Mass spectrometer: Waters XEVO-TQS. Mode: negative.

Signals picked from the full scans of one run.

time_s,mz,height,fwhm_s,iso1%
153,213.094,2.8e6,14,-
153,255.037,2.8e6,8,-
153,173.262,2.2e6,16,-
153,232.817,1.7e6,20,-
155,213.350,1.8e6,33,-
157,255.357,2.5e6,12,-
157,212.518,2.3e6,18,-
157,182.996,2.2e6,37,-
157,255.421,2.0e6,16,-
157,113.064,1.8e6,29,-
157,183.124,1.7e6,49,-
159,173.198,4.0e6,8,-
159,218.921,2.4e6,59,-
159,168.395,2.3e6,22,-
159,173.326,2.1e6,12,-
159,154.563,2.1e6,12,-
159,255.229,2.0e6,33,-
159,234.802,1.9e6,16,-
159,140.666,1.7e6,20,-
159,183.252,1.6e6,10,-
163,112.936,1.9e6,22,-
165,212.966,3.8e6,12,-
165,212.710,2.8e6,24,-
165,212.774,2.4e6,10,-
167,217.064,3.5e6,24,-
167,212.902,2.8e6,14,-
167,213.158,2.3e6,14,-
169,213.286,2.5e6,12,-
169,283.020,1.8e6,29,-
171,172.622,3.3e6,53,-
171,95.196,2.1e6,12,-
173,182.676,1.8e6,14,-
173,116.715,1.8e6,41,-
173,154.947,1.8e6,16,-
175,168.460,9.7e6,12,-
175,168.524,7.2e6,12,-
175,168.588,6.7e6,14,-
175,233.009,1.7e6,24,-
177,168.972,7.5e6,31,-
177,168.716,6.8e6,31,-
